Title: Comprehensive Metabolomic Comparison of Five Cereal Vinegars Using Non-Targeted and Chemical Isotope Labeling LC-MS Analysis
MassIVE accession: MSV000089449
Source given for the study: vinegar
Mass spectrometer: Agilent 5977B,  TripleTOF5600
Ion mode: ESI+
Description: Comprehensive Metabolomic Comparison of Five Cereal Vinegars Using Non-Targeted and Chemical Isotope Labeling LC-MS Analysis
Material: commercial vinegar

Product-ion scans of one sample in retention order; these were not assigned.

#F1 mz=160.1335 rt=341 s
strong (>30%): 69.0725 86.0977
medium (5-30%): 56.0530 57.0602 58.0685
weak (<5%): 55.9387 56.9455 67.0562 70.0665 71.0753 72.9391 73.0633 97.9696 100.9337 160.1301

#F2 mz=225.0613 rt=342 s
strong (>30%): 192.9951 209.0295
medium (5-30%): 55.9399 117.0014 118.9993 131.0150 133.0049 134.0069 135.0119 164.9652 166.9863 177.9653 178.9758 184.0083 190.9988 193.0086
weak (<5%): 73.0483 75.0304 120.9811 121.0013 147.8951 181.0026

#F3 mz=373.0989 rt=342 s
strong (>30%): 73.0481 252.9663 267.0122 268.9966 357.0664
medium (5-30%): 105.0344 178.9050 178.9777 250.9681 250.9994 251.9685 253.0862 266.9867 267.9967 283.0471 287.0046 357.0426
weak (<5%): 74.0465 75.0446 207.0197 251.9573 355.0559

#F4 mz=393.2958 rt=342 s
strong (>30%): 70.0673 393.2955
medium (5-30%): 86.0965 150.0180 183.1430 184.1552 212.1481 247.1086 281.1662 301.0929

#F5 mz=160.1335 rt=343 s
strong (>30%): 69.0716 86.0978
medium (5-30%): 56.0529 57.0611
weak (<5%): 53.0043 55.0589 55.9376 56.9448 58.0688 67.0579 69.0337 70.0694 71.0748 72.9385 73.0678 97.9703 100.9345

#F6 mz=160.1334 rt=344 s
strong (>30%): 69.0716 86.0981
medium (5-30%): 56.0529 56.9454 57.0605
weak (<5%): 55.0585 55.9362 58.0674 67.0598 70.0655 71.0723 97.9698 100.9320 160.1304

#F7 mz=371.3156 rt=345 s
strong (>30%): 73.0491 250.9704 266.9993 355.0734
medium (5-30%): 147.0656 178.9680 207.0286 222.9416 248.9887 265.0284 268.9751 281.0512
weak (<5%): 71.0883 101.0596 129.0516 178.9995 203.0019 206.9937 252.9473 265.0159 266.1581 285.0129

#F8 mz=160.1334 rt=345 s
strong (>30%): 69.0718 86.0978
medium (5-30%): 55.9375 56.0517 56.9460 57.0607 72.9372 97.9689 100.9288
weak (<5%): 58.0708 67.0568 71.9287 73.9396

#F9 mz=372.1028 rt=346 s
strong (>30%): 73.0491 250.9667 251.9655 266.0255 266.9974 267.9941 356.0787
medium (5-30%): 74.0470 134.0165 147.0696 180.0040 207.0349 223.9390 248.9821 249.9794 249.9915 281.0533 282.0384 282.0525 355.1026 356.0640 372.1000

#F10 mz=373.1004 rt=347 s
strong (>30%): 73.0499 252.9654 253.0854 263.0683 266.9918 268.9995 281.0818 355.1189 357.0714
medium (5-30%): 131.0013 170.0468 179.0680 224.9395 250.9708 267.0107 268.0030 271.0826 272.0822 283.0504 283.0619 299.0768 337.1108

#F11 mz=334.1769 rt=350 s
strong (>30%): 70.0678 141.1001 169.0959 237.1207
medium (5-30%): 98.9743 120.0831 166.0880 174.1283 334.1725
weak (<5%): 263.0817

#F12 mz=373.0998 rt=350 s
strong (>30%): 73.0472 252.9635 263.0699 267.0068 268.9981 281.0754 355.1163 357.0634
medium (5-30%): 121.9925 130.9977 170.0462 180.9530 250.9673 250.9891 253.0944 267.9765 267.9973 272.0824 281.0501 283.0461 295.0792 355.1403

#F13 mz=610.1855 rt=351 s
strong (>30%): 266.9930 355.0764 610.1882
medium (5-30%): 73.0481 221.0842 250.9711 267.0094 281.0464 353.9315 400.9952

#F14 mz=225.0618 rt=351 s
strong (>30%): 192.9972 209.0293
medium (5-30%): 120.9965 162.9619 164.9683 166.9878 190.9929 191.0317 207.0296 209.0605 211.0112
weak (<5%): 67.9419 77.0437 133.0154 147.9079 207.1092

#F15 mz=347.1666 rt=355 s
strong (>30%): 72.0824 127.0851 142.0819 143.0895 170.1034 187.1066 188.1063 188.1167 301.0946
medium (5-30%): 82.0623 86.0942 98.9780 128.0846 152.9908 301.0706

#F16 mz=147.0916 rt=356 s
strong (>30%): 131.0578 132.0668 147.0880
medium (5-30%): 55.9363 56.9461 65.0363 70.9436 71.9306 77.0364 77.0432 104.0481
weak (<5%): 51.0236 56.9679 63.0269 82.9802 89.0404

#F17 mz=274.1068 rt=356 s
strong (>30%): 182.0872 183.0855 196.0964 201.0465 207.0860 238.1059
medium (5-30%): 103.0605 155.0633 168.0728 169.0733 183.0990 193.0755 195.0941 210.0952 210.1069 226.1034 256.1159 274.1087
weak (<5%): 55.9351 77.0371 173.0546 226.0886

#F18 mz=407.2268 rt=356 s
strong (>30%): 407.2251
medium (5-30%): 120.0795 130.0513 147.0744 233.1638 323.1852
weak (<5%): 84.0461 86.1001 164.1134 183.0885 196.1300 230.1384 248.0777 294.1463 294.1576 301.0891 353.2113 371.2135

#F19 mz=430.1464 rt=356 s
strong (>30%): 338.1042
medium (5-30%): 147.1006 227.0694 290.0909 310.0961 338.1341
weak (<5%): 124.0028 179.0201 180.0373 183.0723 206.0282 207.0118 294.1189

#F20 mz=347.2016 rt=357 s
strong (>30%): 301.0863
medium (5-30%): 72.0811 84.9613 127.0852 128.0902 187.1061 188.1057 188.1187 216.0996
weak (<5%): 150.9831 258.0385 329.1508

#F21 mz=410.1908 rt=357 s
strong (>30%): 201.1241
medium (5-30%): 86.0952 123.0512 136.0749 138.0949 149.0273 156.1048 166.0872 182.0852 183.1204 229.1179 392.1760
weak (<5%): 91.0519 100.0331 155.1191 165.0485

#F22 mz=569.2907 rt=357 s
strong (>30%): 217.1161 477.0995
medium (5-30%): 70.0688 84.0441 181.0956 197.1258 263.1335 323.1969 353.1490 371.2136 551.3003

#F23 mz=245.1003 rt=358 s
strong (>30%): 86.0965
medium (5-30%): 57.0653 69.0733 77.0418 80.0601 97.0480 103.0527 104.0536 115.0372 131.0522 132.0696 134.8985 146.9754 162.8932 180.9017 180.9852 245.0981
weak (<5%): 55.9355 56.0517 93.0733 107.0549 152.9018

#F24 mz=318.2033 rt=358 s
strong (>30%): 72.0831 159.1134
medium (5-30%): 60.0484 86.0978 87.0568 114.0921 187.1064 205.1205 231.1717
weak (<5%): 55.0584 96.0770 132.1039 141.1010 173.1325 201.1253 255.1501

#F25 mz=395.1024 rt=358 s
strong (>30%): 139.9791 240.9890 308.0691 354.0682
medium (5-30%): 186.1651 193.1017 197.0029 197.0439 222.9735 224.9957 336.0690 354.0986
weak (<5%): 86.0954 236.9575

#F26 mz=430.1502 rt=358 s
strong (>30%): 338.1007
medium (5-30%): 121.9935 167.0093 179.0142 181.0668 206.0174 209.0603 227.0663 294.1174
weak (<5%): 124.0133 196.0423 237.0602 266.1093 266.1170

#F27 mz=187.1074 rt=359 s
strong (>30%): 55.9381 56.9450 72.9383 97.9699 100.9273 100.9382 113.9675
medium (5-30%): 55.0575 59.9353 72.0824 85.9646 96.9594 104.0415 113.9617 136.9347 145.9253
weak (<5%): 81.0744

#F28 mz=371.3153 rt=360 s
strong (>30%): 73.0490 250.9664 267.0004 355.0698
medium (5-30%): 129.0556 206.9920 222.9359 248.9880 265.0161 268.9776 281.0530 285.0007
weak (<5%): 84.0445 86.0977 101.0579 111.0442 133.0127 149.0425 178.9621 178.9738 190.9982 207.0316

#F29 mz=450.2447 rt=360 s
strong (>30%): 207.1098 235.1053 366.1992
medium (5-30%): 129.0985 138.0521 150.0899 174.0754 219.1103 233.1354 237.1206 247.1003 247.1214 255.1298 261.1315 265.1133 283.1309 309.1831 360.0783 366.1851 366.2199 378.1933 396.2176

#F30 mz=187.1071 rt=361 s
strong (>30%): 55.9363 56.9449 72.9372
medium (5-30%): 55.0561 55.0630 71.9299 77.0423 89.9395 91.0531 97.9675 100.9264 100.9384 113.9609 115.0550 118.9206 128.9589 145.9304 168.9246
weak (<5%): 60.9353 84.0505

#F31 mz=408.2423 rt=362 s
strong (>30%): 324.2008 372.2170
medium (5-30%): 164.0989 164.1081 165.1142 197.1333 211.1179 213.1333 230.1448 231.1462 246.2086 248.1478 259.1322 277.1494 324.2277 354.1960 354.2156 390.2151 390.2368
weak (<5%): 69.0719 231.1332 308.2103

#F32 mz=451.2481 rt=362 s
strong (>30%): 174.0800 208.1141 236.1102 256.1391 367.1949 397.2129
medium (5-30%): 86.0994 157.0877 207.1123 248.1166 262.1317 367.2095
weak (<5%): 73.0878

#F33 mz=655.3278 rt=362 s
strong (>30%): 619.3077 619.3186 637.3271 655.3366
medium (5-30%): 110.0742 156.0782 192.0601 220.0509 230.1255 303.1238 601.3116 637.3058 637.3450 655.3199
weak (<5%): 263.1369 305.1506

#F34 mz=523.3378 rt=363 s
strong (>30%): 86.0991 245.1876 279.0916
medium (5-30%): 183.1401 199.1726 201.0477 325.0835 339.2154
weak (<5%): 69.0726 343.0934

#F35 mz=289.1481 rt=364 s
strong (>30%): 56.9665 130.9969 182.0840 271.0846 289.1516
medium (5-30%): 70.0626 70.0705 82.9841 84.0461 97.0277 98.9731 105.9969 152.9786

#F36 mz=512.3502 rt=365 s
strong (>30%): 267.1703 268.1714
medium (5-30%): 86.1001 154.0799 156.9939 213.1202 350.2148 381.1571 402.0620 438.1858 466.0599
weak (<5%): 70.0649 268.1494 382.1676

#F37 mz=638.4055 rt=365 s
strong (>30%): 185.1700 213.1608 245.1812 393.1801 394.2228 394.2476
medium (5-30%): 86.0956 185.1567 281.1504 372.1680 394.1840 394.2812 394.3144
weak (<5%): 72.0833 136.0710 394.1509

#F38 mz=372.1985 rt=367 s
strong (>30%): 73.0500 249.9903 251.9673 267.0018 267.9971 282.0508 356.0598
medium (5-30%): 74.0551 84.0480 129.0511 178.9638 205.0115 207.9962 208.0362 223.9361 240.1139 248.9888 250.9712 266.0310 269.9719 355.1235 356.0788

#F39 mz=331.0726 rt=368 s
strong (>30%): 98.9834 313.0304 331.0756
medium (5-30%): 80.9784 86.0961 116.0761 168.0801 169.0733 295.0271
weak (<5%): 183.0951

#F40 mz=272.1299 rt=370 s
strong (>30%): 84.9627 170.1156 180.1073 198.0352 198.1148
medium (5-30%): 69.0355 72.9376 97.0273 114.0539 115.0421 138.0533 156.8861 168.0965 198.0785 211.8449 254.0909
weak (<5%): 55.0603

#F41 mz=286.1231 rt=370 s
strong (>30%): 183.0867 206.0778 207.0892 208.0922 222.1105
medium (5-30%): 82.9807 115.0610 146.9721 182.0796 183.0996 206.0869 207.0786
weak (<5%): 56.9645 71.9556 180.9075

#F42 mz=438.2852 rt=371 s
strong (>30%): 86.0971 160.1323
medium (5-30%): 149.0224 201.0487 279.0923
weak (<5%): 182.0711

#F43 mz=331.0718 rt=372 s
strong (>30%): 331.0738
medium (5-30%): 98.9825 169.0806 188.0919 313.0331

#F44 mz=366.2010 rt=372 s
strong (>30%): 86.1004 157.1318 160.1376
medium (5-30%): 91.0558 136.0839

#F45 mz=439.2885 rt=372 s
strong (>30%): 86.0988 160.1355 161.1400 301.0781
medium (5-30%): 86.0928 182.0759 280.0997 349.1451

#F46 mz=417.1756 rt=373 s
strong (>30%): 158.0977 168.0733 201.1191
medium (5-30%): 143.0634 151.0480 167.0777 196.0770 197.0520 225.0542 243.0609
weak (<5%): 70.0683

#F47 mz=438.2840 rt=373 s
strong (>30%): 86.0974 160.1321
medium (5-30%): 149.0152 149.0335 279.0804 279.0977
weak (<5%): 72.0850 182.0730

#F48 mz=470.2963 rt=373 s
strong (>30%): 70.0672 86.0964 141.1021 169.0981 183.1481 282.1812 340.1000 353.2452 381.2407 381.2559 399.2614
medium (5-30%): 185.1628 189.1176 192.0268 211.1438 213.1601 224.1024 254.1897 264.1687 302.2037 327.2141 452.1531

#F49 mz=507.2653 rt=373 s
strong (>30%): 193.0619 195.0805 213.0884 292.1274 423.2278 453.2471
medium (5-30%): 165.0729 205.0600 231.1682 231.1800
weak (<5%): 72.0838

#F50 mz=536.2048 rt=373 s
strong (>30%): 147.0681 281.0518 415.0355 503.0875 503.1149
medium (5-30%): 73.0464 84.0469 147.0398 192.0649 207.0331 234.0967 341.0085 341.0260 371.1491 453.1735 519.1425 536.1972
weak (<5%): 120.0892 291.1109

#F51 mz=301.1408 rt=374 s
strong (>30%): 301.1414
medium (5-30%): 167.0653 188.0968 207.0992 211.0836 214.0021 229.0702
weak (<5%): 72.9419 138.9669

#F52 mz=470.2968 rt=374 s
strong (>30%): 141.1044 169.0955 183.1480 282.1775 353.2562 381.2511 470.2942
medium (5-30%): 70.0683 86.0972 185.1662 211.1429 213.1590 236.1803 254.1756 264.1807 310.2200 355.1861 399.2525 399.2696
weak (<5%): 189.1242 268.1647 340.0924

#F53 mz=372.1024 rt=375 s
strong (>30%): 266.9994 268.0003 356.0686
medium (5-30%): 73.0485 74.0522 133.0193 134.0204 178.9613 207.0400 223.9376 249.9839 251.9479 251.9734 266.0256 269.9739 281.0504 282.0541
weak (<5%): 207.9925 208.0271 223.0334 265.0194 372.0988

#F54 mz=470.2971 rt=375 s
strong (>30%): 70.0666 141.1014 169.0973 183.1485 211.1466 282.1794 381.2489 470.2934
medium (5-30%): 72.0838 86.0969 185.1648 189.1218 213.1579 264.1675 310.2136 340.1049 353.2415 353.2598 353.2853 399.2491 399.2743 452.2989

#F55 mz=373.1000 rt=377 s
strong (>30%): 73.0498 250.9856 252.9700 267.0106 267.9972 269.0012 357.0536
medium (5-30%): 75.0449 133.0152 135.0099 179.9566 192.9958 208.9936 248.9796 268.9831 283.0411 283.0656 357.0787
weak (<5%): 70.0676 203.0026 327.1282

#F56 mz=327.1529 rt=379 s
strong (>30%): 98.9843 327.1483
medium (5-30%): 77.0407 80.9741 131.0014 142.0452 152.0607 153.0677 214.0635 215.0256 226.1081 265.1539
weak (<5%): 72.0855 138.9967 214.0782 226.1014 251.0371 251.0594

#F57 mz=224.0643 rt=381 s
strong (>30%): 192.0007 208.0347
medium (5-30%): 97.9666 161.9512 191.0049 207.0384 210.0124
weak (<5%): 67.9371 73.0494 134.0181 137.9645 163.9753 165.9806 176.9685 176.9798 190.0239 190.0321 209.0135

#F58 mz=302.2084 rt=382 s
strong (>30%): 72.0829 143.1176
medium (5-30%): 55.0578 86.0980 171.1138
weak (<5%): 57.0599 70.0663 100.0784 132.1040 157.1308 203.1378 231.1695 231.1825

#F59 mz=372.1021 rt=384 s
strong (>30%): 73.0492 251.9704 268.0028 282.0466 356.0727
medium (5-30%): 74.0493 133.0137 147.0644 222.9323 248.9859 249.9860 250.9673 266.0219 267.0064 269.9741 269.9857 281.0528 356.0988
weak (<5%): 98.9856 111.0420 134.9904 165.0693

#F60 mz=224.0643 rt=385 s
strong (>30%): 191.9993 208.0320
medium (5-30%): 73.0486 133.0136 137.9629 161.9538 165.9872 190.0275
weak (<5%): 84.9592 96.9337 120.0057 122.0652 146.9353 162.9690 163.9316

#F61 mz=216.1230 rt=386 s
strong (>30%): 91.0567 134.0199 147.0237 174.0264 174.0377 175.0435 198.1055
medium (5-30%): 71.0517 77.0401
weak (<5%): 135.0257

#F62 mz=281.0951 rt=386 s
strong (>30%): 150.0264 151.0308 281.0953
medium (5-30%): 56.9407 65.0397 114.9476 174.9608 205.0084 235.1309 239.0783 248.9954
weak (<5%): 56.9476

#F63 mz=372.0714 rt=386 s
strong (>30%): 73.0480 267.0005 267.9981 356.0811
medium (5-30%): 74.0482 111.0510 147.0663 148.0686 149.0456 205.0114 206.9917 207.9967 248.9816 249.9811 250.9578 250.9712 251.9563 251.9678 281.0572 282.0465 286.0070 356.0646
